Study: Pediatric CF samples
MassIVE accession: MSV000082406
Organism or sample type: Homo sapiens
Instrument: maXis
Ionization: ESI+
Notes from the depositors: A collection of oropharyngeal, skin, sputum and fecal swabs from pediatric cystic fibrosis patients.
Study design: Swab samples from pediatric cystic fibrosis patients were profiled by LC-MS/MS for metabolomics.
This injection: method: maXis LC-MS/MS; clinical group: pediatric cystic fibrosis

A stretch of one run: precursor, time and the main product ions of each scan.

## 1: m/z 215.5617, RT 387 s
- (86.9532 52)
- (104.9408 36)
- (105.0335 999)
- (106.0359 62)
- (109.0658 34)
- (120.0342 39)
- (147.9770 59)
- (160.9922 329)
- (165.9961 37)
- (179.0000 339)
- (180.0192 43)
- (184.0050 72)
- (186.0993 40)
- (197.0096 519)
- (198.0114 57)
- (201.0182 35)
- (202.0180 61)
- (205.2569 39)

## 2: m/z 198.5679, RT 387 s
- (101.0231 396)
- (105.0330 999)
- (107.0411 124)
- (119.0326 401)
- (137.0496 195)
- (137.0839 207)
- (145.0138 286)
- (147.0117 174)
- (160.9880 234)
- (163.0234 405)
- (165.0025 112)
- (170.0137 136)
- (174.0211 110)
- (178.9990 122)
- (179.0195 152)
- (180.9971 179)
- (181.0312 563)

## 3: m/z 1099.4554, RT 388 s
- (259.1504 55)
- (337.1029 262)
- (338.1026 65)
- (473.0157 203)
- (475.1689 60)
- (491.0298 474)
- (492.0288 112)
- (516.3024 52)
- (558.3463 49)
- (563.2958 62)
- (596.0621 56)
- (733.0165 49)
- (771.3975 48)
- (787.2344 46)
- (788.2534 50)
- (898.4243 46)
- (1097.4445 79)
- (1099.4523 999)

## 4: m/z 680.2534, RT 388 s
- (337.1026 474)
- (338.1083 96)
- (339.1097 22)
- (363.1196 30)
- (365.1344 999)
- (366.1388 177)
- (367.1401 26)

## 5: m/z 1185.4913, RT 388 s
- (227.1285 58)
- (337.1004 270)
- (380.2257 54)
- (553.0590 51)
- (558.7275 50)
- (566.9919 56)
- (624.3336 57)
- (683.3392 91)
- (684.3405 60)
- (685.3441 54)
- (804.3862 92)
- (853.2242 55)
- (871.7516 54)
- (872.4011 54)
- (924.4227 56)
- (1125.4738 69)
- (1181.5322 53)
- (1185.4913 999)

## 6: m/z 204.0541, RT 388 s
- (105.0344 999)
- (105.0724 124)
- (106.0336 83)
- (110.0327 132)
- (116.9991 120)
- (150.9810 76)
- (160.9886 739)
- (165.9977 104)
- (179.0001 775)
- (184.0009 398)
- (189.0925 94)
- (197.0126 859)
- (202.0160 244)

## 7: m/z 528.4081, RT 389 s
- (83.0877 145)
- (105.0333 99)
- (105.0591 78)
- (133.0868 175)
- (149.0588 347)
- (177.1085 122)
- (215.0183 125)
- (286.1161 78)
- (301.0979 150)
- (319.1028 136)
- (329.0857 80)
- (333.0947 81)
- (334.0956 203)
- (355.1022 110)
- (371.0715 86)
- (390.0891 78)
- (525.1706 999)
- (526.1785 591)

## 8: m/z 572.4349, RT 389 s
- (89.0664 24)
- (117.0892 35)
- (127.0747 25)
- (133.0877 50)
- (140.9904 21)
- (149.0596 130)
- (163.0761 26)
- (178.1134 31)
- (228.1305 20)
- (259.0979 21)
- (261.1078 469)
- (262.1127 31)
- (315.1180 23)
- (334.1026 24)
- (337.1020 999)
- (338.1086 131)
- (371.2343 20)

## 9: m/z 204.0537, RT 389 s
- (84.9603 95)
- (105.0327 999)
- (105.0542 104)
- (128.9819 81)
- (141.0634 48)
- (147.9813 129)
- (160.9879 369)
- (165.9898 142)
- (178.9997 343)
- (179.9721 60)
- (181.0449 105)
- (184.0054 185)
- (197.0102 760)
- (199.0654 52)
- (201.0437 57)
- (202.0104 136)

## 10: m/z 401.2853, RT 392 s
- (105.0352 30)
- (132.0487 14)
- (149.0582 113)
- (149.1463 14)
- (150.0639 13)
- (159.0859 18)
- (179.0035 15)
- (197.0103 36)
- (215.0245 41)
- (216.0211 25)
- (219.0125 16)
- (233.0335 13)
- (239.0741 15)
- (249.0565 14)
- (261.1088 13)
- (371.0747 25)
- (399.0687 22)
- (401.2858 999)

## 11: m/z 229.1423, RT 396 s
- (77.0870 57)
- (80.0103 45)
- (98.9959 61)
- (99.0100 112)
- (101.0236 999)
- (102.0252 63)
- (105.0346 221)
- (105.0747 68)
- (107.0767 73)
- (119.0314 41)
- (163.0224 43)
- (179.0233 44)
- (184.0009 59)
- (186.9224 42)
- (189.1410 43)
- (198.0167 53)
- (207.0534 47)
- (212.1317 42)

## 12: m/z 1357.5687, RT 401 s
- (139.1086 49)
- (203.1378 63)
- (261.1137 93)
- (337.1011 141)
- (337.8709 48)
- (351.1213 54)
- (365.1400 68)
- (481.9666 52)
- (540.2757 70)
- (916.4451 53)
- (940.1107 53)
- (1252.1184 53)
- (1323.1300 68)
- (1352.6406 89)
- (1353.6614 67)
- (1354.6544 65)
- (1355.6244 110)
- (1357.5696 999)

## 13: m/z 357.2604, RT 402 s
- (94.9775 75)
- (95.0270 74)
- (105.0340 999)
- (105.9987 53)
- (119.0468 63)
- (122.0602 54)
- (131.0489 60)
- (149.0597 82)
- (163.0724 350)
- (167.1389 50)
- (174.9991 66)
- (185.0909 72)
- (188.0118 54)
- (217.0939 93)
- (225.1900 55)
- (295.2013 74)
- (319.2211 54)
- (357.2652 571)

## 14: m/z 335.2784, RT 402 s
- (69.9383 54)
- (91.0564 53)
- (105.0338 999)
- (106.0366 303)
- (107.0410 135)
- (117.0181 51)
- (133.0316 54)
- (149.0605 472)
- (150.0617 480)
- (151.0634 64)
- (160.9944 71)
- (166.9570 56)
- (175.1162 51)
- (193.0056 90)
- (215.0240 122)
- (249.0618 81)
- (251.0676 54)
- (326.1017 54)

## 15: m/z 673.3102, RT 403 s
- (89.0592 36)
- (119.0500 22)
- (149.0586 41)
- (163.0744 137)
- (177.1105 27)
- (247.2039 23)
- (289.1140 121)
- (335.1247 27)
- (345.1795 999)
- (346.1826 150)
- (351.1176 198)
- (352.1218 44)
- (365.1343 38)

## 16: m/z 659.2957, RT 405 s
- (121.0649 62)
- (133.0879 66)
- (149.0602 249)
- (163.0767 52)
- (164.0802 52)
- (177.1109 69)
- (247.2119 59)
- (289.1163 43)
- (291.2340 39)
- (292.2323 35)
- (329.1388 38)
- (337.1044 177)
- (345.1791 999)
- (346.1826 142)
- (347.1850 39)
- (351.1209 53)
- (365.1335 57)
- (539.1906 40)

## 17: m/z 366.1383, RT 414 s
- (105.0325 766)
- (106.0373 150)
- (133.0885 115)
- (164.0750 105)
- (181.0121 91)
- (184.1275 98)
- (215.0226 269)
- (237.1588 91)
- (247.0871 104)
- (259.1536 68)
- (273.2207 79)
- (322.2581 99)
- (357.2238 78)
- (366.1399 999)

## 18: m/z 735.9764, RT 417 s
- (89.0591 151)
- (133.0846 910)
- (165.0889 214)
- (175.0962 178)
- (177.1105 999)
- (221.1386 309)
- (247.2068 487)
- (255.1566 198)
- (273.2201 176)
- (283.1736 195)
- (291.2305 839)
- (292.2335 166)
- (335.2557 207)
- (353.2179 149)
- (702.4138 343)
- (702.9083 164)
- (705.4177 158)
- (732.9409 171)

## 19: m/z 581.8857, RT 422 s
- (89.0598 233)
- (121.0642 232)
- (131.0695 155)
- (133.0848 999)
- (165.0907 450)
- (175.0965 129)
- (177.1110 813)
- (209.1170 143)
- (221.1408 268)
- (247.2056 609)
- (248.2067 186)
- (255.1599 119)
- (291.2303 659)
- (292.2329 178)
- (335.2589 116)
- (451.2319 153)
- (495.2519 158)
- (548.3237 119)

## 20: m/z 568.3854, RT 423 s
- (89.0586 183)
- (121.0650 214)
- (133.0854 707)
- (147.0798 144)
- (149.0594 999)
- (150.0625 118)
- (165.0902 181)
- (166.0894 93)
- (177.1122 487)
- (193.0854 389)
- (209.1182 122)
- (221.1355 127)
- (247.2046 360)
- (291.2303 381)
- (292.2338 94)
- (407.1998 112)
- (451.2273 160)
- (495.2549 93)

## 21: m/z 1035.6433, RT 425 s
- (87.0446 18)
- (133.0873 43)
- (175.0961 18)
- (177.1094 29)
- (291.2307 34)
- (365.1342 32)
- (691.3130 490)
- (692.3174 255)
- (693.3178 181)
- (694.3120 81)
- (709.3231 71)
- (710.3290 32)
- (711.3284 21)
- (1030.6915 31)
- (1031.6906 123)
- (1032.7024 105)
- (1033.6963 29)
- (1035.6439 999)

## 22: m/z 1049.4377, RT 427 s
- (365.1310 22)
- (707.2901 999)
- (708.2932 422)
- (709.2948 143)
- (710.2881 33)
- (725.3004 143)
- (726.3052 67)

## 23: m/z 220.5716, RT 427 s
- (77.0391 38)
- (105.0326 899)
- (106.0375 99)
- (135.0483 50)
- (147.9833 32)
- (160.9909 316)
- (162.9888 51)
- (163.0778 38)
- (165.9909 89)
- (169.9782 37)
- (179.0005 354)
- (184.0050 78)
- (197.0101 470)
- (199.0409 42)
- (202.0140 115)
- (215.0210 999)
- (216.0273 77)
- (219.0143 36)

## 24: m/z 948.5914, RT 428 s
- (131.0708 22)
- (133.0830 23)
- (163.0743 23)
- (177.1081 29)
- (291.2258 22)
- (365.1382 35)
- (427.3570 47)
- (459.2590 14)
- (645.7761 15)
- (651.3289 36)
- (687.4171 14)
- (706.3259 16)
- (735.2938 21)
- (927.6210 16)
- (944.6431 39)
- (945.6365 42)
- (946.5971 26)
- (948.5905 999)

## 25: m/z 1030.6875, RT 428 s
- (89.0593 74)
- (133.0838 103)
- (175.0961 85)
- (177.1114 199)
- (263.1484 127)
- (291.2305 74)
- (335.2589 113)
- (343.2195 235)
- (344.2230 125)
- (365.1331 306)
- (366.1348 75)
- (691.3138 999)
- (692.3091 479)
- (693.3088 150)
- (709.3228 457)
- (710.3240 150)
- (1013.6556 89)
- (1030.6896 883)

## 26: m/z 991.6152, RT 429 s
- (163.0721 41)
- (365.1354 113)
- (553.2026 47)
- (645.3969 141)
- (646.3959 79)
- (647.3955 65)
- (679.3470 84)
- (691.3096 199)
- (692.3193 135)
- (693.3190 112)
- (709.3220 152)
- (711.3183 56)
- (712.3259 41)
- (987.6649 109)
- (988.6458 121)
- (989.6037 43)
- (989.6667 43)
- (991.6222 999)

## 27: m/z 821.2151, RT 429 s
- (163.0747 43)
- (177.1111 23)
- (362.1246 44)
- (365.1320 113)
- (366.1433 20)
- (375.0420 68)
- (479.0654 238)
- (480.0740 70)
- (481.0609 34)
- (497.0763 999)
- (498.0783 186)
- (499.0764 51)
- (817.5153 45)
- (818.5256 27)

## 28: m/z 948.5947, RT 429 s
- (89.0593 41)
- (163.0731 54)
- (332.1951 42)
- (333.2466 65)
- (365.1329 218)
- (366.1408 135)
- (409.3396 41)
- (495.2274 53)
- (507.3022 42)
- (555.3903 41)
- (589.4077 91)
- (593.3686 42)
- (607.4149 122)
- (608.4280 42)
- (649.3464 41)
- (651.3086 41)
- (946.5653 68)
- (948.5915 999)

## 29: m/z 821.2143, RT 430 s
- (163.0742 114)
- (177.1138 69)
- (265.1596 30)
- (365.1361 144)
- (366.1430 34)
- (375.0433 49)
- (377.0369 26)
- (407.1943 27)
- (479.0677 334)
- (479.1206 26)
- (480.0755 87)
- (481.0709 32)
- (497.0782 999)
- (498.0831 230)
- (499.0772 63)
- (817.5111 116)
- (818.5268 41)
- (819.5059 33)

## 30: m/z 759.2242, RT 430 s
- (163.0766 98)
- (241.2138 126)
- (365.1387 94)
- (381.1041 70)
- (399.1141 238)
- (400.1134 55)
- (413.1311 121)
- (417.0768 287)
- (418.0741 80)
- (419.0722 64)
- (435.0863 999)
- (436.0886 230)
- (437.0853 322)
- (463.0865 135)
- (481.1068 71)
- (756.4563 148)
- (756.9532 146)
- (757.4626 127)

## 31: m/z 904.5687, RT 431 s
- (105.0731 37)
- (133.0855 66)
- (265.1629 37)
- (292.2434 56)
- (365.1332 174)
- (366.1279 44)
- (387.2370 38)
- (452.2018 41)
- (481.0978 37)
- (512.2238 36)
- (577.2298 37)
- (578.3174 45)
- (632.2558 44)
- (632.7573 41)
- (692.7850 56)
- (872.8554 43)
- (901.5516 47)
- (904.5645 999)

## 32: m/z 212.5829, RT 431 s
- (77.0392 59)
- (105.0329 999)
- (119.0334 104)
- (135.0503 68)
- (149.0540 72)
- (160.9905 83)
- (163.0222 72)
- (165.0208 106)
- (173.0470 59)
- (181.0336 234)
- (182.0358 114)
- (183.0335 51)
- (197.0115 51)
- (199.0441 834)
- (200.0447 316)
- (201.0440 261)
- (204.0515 98)
- (205.0518 58)

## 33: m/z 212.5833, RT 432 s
- (101.0230 79)
- (105.0329 999)
- (106.0398 142)
- (119.0354 70)
- (137.0445 61)
- (147.9820 70)
- (163.0256 92)
- (173.0186 103)
- (178.9971 145)
- (181.0344 193)
- (183.0341 87)
- (186.0378 65)
- (190.9591 71)
- (195.0704 111)
- (197.0099 74)
- (199.0431 909)
- (200.0459 204)
- (201.0439 138)

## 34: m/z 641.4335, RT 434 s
- (133.0854 436)
- (147.0792 62)
- (163.0719 86)
- (165.0908 57)
- (177.1111 291)
- (203.1279 56)
- (209.1140 92)
- (221.1402 62)
- (261.2244 139)
- (305.2431 115)
- (343.2208 278)
- (365.1334 200)
- (366.1334 188)
- (407.1949 54)
- (627.4601 140)
- (639.3035 93)
- (639.4058 999)
- (639.4713 102)

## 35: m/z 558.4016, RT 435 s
- (89.0605 455)
- (133.0861 999)
- (163.0744 402)
- (177.1118 895)
- (178.1136 170)
- (199.1243 205)
- (221.1375 222)
- (283.1708 315)
- (321.2790 176)
- (327.1966 184)
- (365.1410 273)
- (371.2218 190)
- (419.3861 384)
- (431.3811 177)
- (449.3613 331)
- (463.3781 254)
- (539.4200 231)
- (543.4725 480)

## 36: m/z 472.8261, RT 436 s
- (87.0459 113)
- (89.0615 263)
- (133.0851 999)
- (166.0903 172)
- (177.1106 885)
- (181.1261 106)
- (261.1053 182)
- (283.1754 190)
- (289.1295 168)
- (291.1565 131)
- (333.1803 205)
- (362.2191 135)
- (375.1978 133)
- (377.2112 155)
- (443.2917 164)
- (451.2001 164)
- (471.1445 332)
- (471.3156 162)

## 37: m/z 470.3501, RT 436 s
- (89.0605 190)
- (133.0858 999)
- (134.0892 141)
- (163.0770 209)
- (177.1132 660)
- (195.1193 104)
- (198.1316 107)
- (199.1217 157)
- (221.1382 348)
- (239.1505 115)
- (261.1073 157)
- (271.2614 93)
- (283.1746 240)
- (333.1787 163)
- (353.2120 118)
- (373.2138 112)
- (377.2101 154)
- (449.3376 114)

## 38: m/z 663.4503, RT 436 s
- (133.0858 42)
- (165.0896 23)
- (177.1119 53)
- (221.1368 30)
- (235.1275 23)
- (291.2271 35)
- (305.2446 33)
- (318.2129 29)
- (319.2243 24)
- (365.1344 999)
- (366.1367 259)
- (367.1391 38)
- (645.3663 37)
- (647.3645 22)
- (660.5161 30)
- (661.3711 24)
- (661.4495 115)

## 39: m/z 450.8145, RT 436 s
- (133.0849 721)
- (135.0988 138)
- (153.1313 139)
- (163.0732 136)
- (239.0699 178)
- (239.1051 317)
- (239.1517 119)
- (241.2190 451)
- (268.9994 132)
- (283.0938 999)
- (284.0980 195)
- (319.1881 135)
- (333.1826 132)
- (337.2119 170)
- (352.1990 170)
- (393.2108 128)
- (433.2059 156)
- (437.2314 179)

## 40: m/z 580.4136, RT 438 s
- (89.0592 116)
- (133.0852 999)
- (149.0572 128)
- (163.1105 103)
- (177.1128 699)
- (188.1041 246)
- (210.1171 123)
- (221.1359 385)
- (261.2167 165)
- (283.1721 281)
- (301.1403 454)
- (327.2006 136)
- (333.1855 172)
- (365.1350 174)
- (377.2093 102)
- (397.2397 214)
- (407.2370 96)
- (571.8979 106)

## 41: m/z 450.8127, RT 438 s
- (89.0617 358)
- (127.1513 141)
- (133.0858 999)
- (177.1120 413)
- (221.1370 129)
- (227.1931 154)
- (239.1029 207)
- (239.1507 122)
- (241.2195 367)
- (283.1001 238)
- (311.2362 120)
- (333.1935 218)
- (377.2101 144)
- (397.1676 158)
- (413.2884 122)
- (416.1909 124)
- (433.1919 518)
- (434.1937 218)

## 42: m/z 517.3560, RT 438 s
- (89.0608 733)
- (133.0857 763)
- (144.0719 175)
- (149.0569 181)
- (163.0747 260)
- (175.0962 199)
- (177.1117 999)
- (201.1175 190)
- (265.1645 246)
- (283.1740 276)
- (333.1533 271)
- (375.1981 229)
- (417.2379 179)
- (419.2271 341)
- (474.2271 176)
- (514.3623 185)
- (515.3229 215)
- (515.3662 780)

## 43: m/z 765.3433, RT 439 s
- (365.1339 999)
- (366.1367 213)
- (367.1389 30)
- (423.1970 373)
- (424.1999 85)

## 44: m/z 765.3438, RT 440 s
- (133.0849 24)
- (365.1341 999)
- (366.1383 248)
- (367.1361 40)
- (423.1969 420)
- (424.2015 106)

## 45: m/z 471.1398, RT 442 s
- (87.0448 61)
- (89.0621 42)
- (105.0335 173)
- (133.0848 193)
- (149.0582 513)
- (150.0652 102)
- (177.1100 87)
- (199.0975 44)
- (205.0495 95)
- (221.1375 52)
- (223.0596 39)
- (251.0540 150)
- (261.1078 71)
- (335.1905 39)
- (337.1814 40)
- (419.2310 46)
- (463.2466 66)
- (471.1376 999)

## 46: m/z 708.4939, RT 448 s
- (365.1352 264)
- (366.1382 46)
- (708.4925 999)

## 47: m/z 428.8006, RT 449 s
- (89.0599 655)
- (97.1026 173)
- (133.0852 999)
- (177.1104 769)
- (221.1394 451)
- (239.1467 264)
- (287.1432 208)
- (309.2815 242)
- (324.3310 257)
- (333.1840 524)
- (335.1927 188)
- (353.2135 183)
- (375.2107 352)
- (377.2145 318)
- (378.2147 197)
- (393.2116 313)
- (406.2605 248)
- (427.2741 170)

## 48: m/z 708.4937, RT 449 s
- (365.1342 188)
- (366.1357 31)
- (708.4927 999)

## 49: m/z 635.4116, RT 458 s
- (133.0804 12)
- (161.1328 16)
- (184.0731 15)
- (295.1485 12)
- (321.1315 10)
- (323.6591 11)
- (337.1026 130)
- (338.1067 39)
- (355.2762 18)
- (365.1310 12)
- (384.1273 11)
- (575.0622 10)
- (591.3721 31)
- (592.3824 16)
- (631.4105 13)
- (632.4226 38)
- (633.4159 215)
- (635.4107 999)

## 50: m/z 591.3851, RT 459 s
- (105.0368 19)
- (105.0735 16)
- (232.0971 12)
- (233.0768 15)
- (286.2242 13)
- (366.1244 14)
- (409.3409 13)
- (411.3553 17)
- (424.7726 19)
- (459.2999 13)
- (510.0404 13)
- (527.9622 12)
- (545.3535 12)
- (547.3532 20)
- (589.2226 21)
- (589.3898 184)
- (589.8386 13)
- (591.3846 999)

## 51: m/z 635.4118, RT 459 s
- (161.1340 17)
- (184.0747 24)
- (319.2257 15)
- (323.1353 13)
- (332.7204 19)
- (337.1003 95)
- (338.0641 13)
- (338.1081 19)
- (343.1319 12)
- (355.2286 18)
- (365.1388 14)
- (548.3630 13)
- (591.3726 33)
- (601.2472 13)
- (632.4254 50)
- (633.3365 15)
- (633.4163 345)
- (635.4106 999)

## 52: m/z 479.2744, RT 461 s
- (89.0599 32)
- (109.0034 33)
- (133.0868 125)
- (137.0000 399)
- (147.0206 71)
- (155.0103 28)
- (172.9977 45)
- (175.0147 31)
- (177.1126 54)
- (191.0095 233)
- (200.9938 129)
- (219.0042 999)
- (220.0078 91)
- (237.0137 91)
- (275.0639 51)
- (283.1755 53)
- (293.0788 43)
- (349.1365 37)

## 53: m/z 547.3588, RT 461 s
- (121.0621 20)
- (133.0738 19)
- (134.1038 19)
- (161.0814 27)
- (173.1235 24)
- (177.1110 28)
- (220.2156 20)
- (233.0760 64)
- (275.1068 24)
- (296.1963 28)
- (337.1022 253)
- (338.1036 80)
- (347.1841 21)
- (364.1665 26)
- (503.3275 59)
- (505.2877 26)
- (545.3624 384)
- (547.3578 999)

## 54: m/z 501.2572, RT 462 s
- (158.9807 38)
- (215.0427 321)
- (233.0531 59)
- (271.0654 35)
- (297.0457 48)
- (315.0611 51)
- (327.1306 45)
- (343.1215 98)
- (345.1466 79)
- (371.1201 157)
- (389.1295 100)
- (399.1866 122)
- (401.2032 96)
- (427.1825 185)
- (428.1842 38)
- (445.1963 329)
- (446.2008 49)
- (501.2571 999)

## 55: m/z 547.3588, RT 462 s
- (117.0942 22)
- (233.0789 62)
- (278.0836 24)
- (312.7017 24)
- (315.0149 24)
- (337.1020 270)
- (338.1075 86)
- (362.2429 26)
- (363.1499 38)
- (415.2958 29)
- (434.2824 27)
- (487.3649 35)
- (503.3246 83)
- (527.3476 22)
- (529.3674 26)
- (530.3673 23)
- (545.3653 554)
- (547.3587 999)

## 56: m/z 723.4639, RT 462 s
- (111.0632 13)
- (166.1000 13)
- (198.1180 13)
- (227.1320 17)
- (323.1750 13)
- (325.2218 16)
- (337.1064 13)
- (355.2788 17)
- (365.1345 13)
- (387.6638 13)
- (470.2525 14)
- (663.4480 15)
- (663.4883 14)
- (679.4183 18)
- (719.4346 16)
- (721.4962 204)
- (721.6652 13)
- (723.4650 999)

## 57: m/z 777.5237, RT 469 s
- (355.2806 913)
- (356.2839 160)
- (389.1670 43)
- (445.2310 999)
- (446.2340 208)
- (447.2353 40)

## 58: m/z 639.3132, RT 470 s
- (325.1974 999)
- (326.1998 147)
- (337.1033 715)
- (338.1069 152)
- (637.4097 21)

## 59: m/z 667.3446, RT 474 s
- (311.2592 20)
- (325.1974 593)
- (326.2003 76)
- (355.2800 182)
- (356.2825 67)
- (365.1341 999)
- (366.1380 187)
- (367.1476 41)
- (367.1922 23)
- (486.4145 21)
- (505.4198 21)
- (663.4651 109)
- (664.4666 319)
- (665.4657 74)

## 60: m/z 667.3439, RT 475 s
- (145.1007 26)
- (210.1210 23)
- (291.2323 25)
- (325.1976 638)
- (326.2032 69)
- (327.2182 26)
- (355.2806 392)
- (356.2798 64)
- (365.1341 999)
- (366.1367 191)
- (367.1385 24)
- (383.1494 28)
- (455.1062 55)
- (487.3930 28)
- (609.3260 25)
- (663.4606 51)
- (664.4673 272)
- (665.4686 129)

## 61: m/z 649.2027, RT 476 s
- (149.0598 288)
- (150.0627 24)
- (163.0736 29)
- (184.0727 28)
- (203.0542 21)
- (311.2526 37)
- (337.1029 999)
- (338.1059 195)
- (339.1102 20)
- (355.2800 25)
- (365.1319 66)
- (527.1691 254)
- (528.1700 61)
- (529.1810 24)
- (647.4146 194)
- (647.4888 29)
- (649.2023 590)

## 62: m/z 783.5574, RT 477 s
- (184.0719 29)
- (355.2807 999)
- (356.2859 168)
- (357.2885 27)
- (445.2315 22)
- (451.2647 272)
- (452.2684 89)
- (781.5047 27)

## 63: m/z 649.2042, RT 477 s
- (105.0320 24)
- (149.0603 186)
- (163.0739 30)
- (337.1027 999)
- (338.1113 89)
- (355.2798 20)
- (365.1349 31)
- (527.1702 119)
- (528.1663 53)
- (647.4162 103)
- (649.2018 887)

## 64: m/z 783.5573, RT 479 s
- (184.0746 20)
- (355.2807 999)
- (356.2838 221)
- (357.2842 32)
- (445.2352 21)
- (451.2646 244)
- (452.2666 85)
- (497.2665 27)

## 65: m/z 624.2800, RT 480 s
- (105.0347 96)
- (133.0858 29)
- (139.1102 24)
- (149.0583 48)
- (163.0751 685)
- (164.0580 24)
- (164.0776 79)
- (271.2162 22)
- (303.2224 24)
- (311.2533 267)
- (312.2582 45)
- (325.1945 163)
- (337.1031 999)
- (338.1096 181)
- (411.3603 43)
- (429.3766 65)
- (621.4490 27)

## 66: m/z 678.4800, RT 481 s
- (177.1097 27)
- (337.1034 590)
- (338.1096 84)
- (355.2906 24)
- (365.1342 999)
- (366.1374 193)
- (678.4855 292)

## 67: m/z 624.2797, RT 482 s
- (105.0338 191)
- (147.1186 24)
- (149.0582 93)
- (163.0747 999)
- (164.0771 141)
- (221.1168 30)
- (261.1065 31)
- (311.2532 199)
- (312.2623 74)
- (325.1976 213)
- (337.1042 764)
- (338.1050 128)
- (339.1133 37)
- (355.2858 26)
- (409.1303 27)
- (411.3605 61)
- (429.3658 65)
- (622.0212 35)

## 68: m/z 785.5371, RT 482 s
- (133.0921 27)
- (164.1157 34)
- (184.0731 269)
- (199.0910 28)
- (211.0598 36)
- (261.1137 27)
- (311.1448 28)
- (311.2519 49)
- (355.2798 110)
- (356.2804 39)
- (357.1558 29)
- (365.1323 27)
- (445.2329 93)
- (451.2545 32)
- (497.2715 999)
- (498.2758 312)
- (499.2760 38)
- (781.5248 30)

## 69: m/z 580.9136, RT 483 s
- (89.0574 133)
- (117.0903 333)
- (133.0861 753)
- (175.1353 246)
- (177.1105 709)
- (283.1752 350)
- (285.2761 173)
- (291.2223 146)
- (325.2021 148)
- (327.2007 151)
- (329.3074 160)
- (337.1018 253)
- (371.2254 777)
- (397.3472 427)
- (398.3470 566)
- (567.4434 999)
- (579.3422 270)
- (579.3915 191)

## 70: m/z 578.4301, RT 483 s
- (117.0901 135)
- (175.1328 106)
- (217.0477 56)
- (261.1087 143)
- (282.1406 47)
- (291.2115 44)
- (311.2525 56)
- (337.1045 336)
- (338.1057 135)
- (339.1093 43)
- (365.1335 129)
- (397.3450 999)
- (398.3471 270)
- (414.3661 45)
- (415.3570 52)
- (563.3682 57)
- (575.4067 334)
- (576.4149 179)

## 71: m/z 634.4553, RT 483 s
- (135.0891 54)
- (145.0847 85)
- (149.0598 91)
- (195.1158 60)
- (262.1182 87)
- (263.1122 74)
- (321.1295 58)
- (325.1974 133)
- (337.1022 156)
- (338.1001 68)
- (410.1256 97)
- (411.1223 84)
- (508.2061 58)
- (631.2500 241)
- (631.4160 295)
- (632.2421 170)
- (632.4242 233)
- (634.4554 999)

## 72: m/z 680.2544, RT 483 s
- (195.0988 21)
- (337.1024 532)
- (338.1081 109)
- (365.1334 999)
- (366.1394 288)
- (367.1459 37)
- (616.4167 21)
- (677.4789 101)
- (678.4828 75)

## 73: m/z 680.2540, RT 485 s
- (337.1037 450)
- (338.1068 99)
- (365.1337 999)
- (366.1398 183)
- (367.1394 33)
- (631.3859 34)
- (677.4864 101)
- (678.4858 59)

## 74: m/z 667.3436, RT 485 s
- (175.0763 53)
- (177.0901 50)
- (184.0758 130)
- (186.0775 47)
- (211.1323 51)
- (325.1574 46)
- (325.1985 629)
- (326.2020 119)
- (327.2070 47)
- (337.1076 80)
- (355.2806 427)
- (356.2812 77)
- (365.1335 999)
- (366.1361 357)
- (367.1338 71)
- (378.1466 50)
- (664.3731 57)
- (664.4559 75)
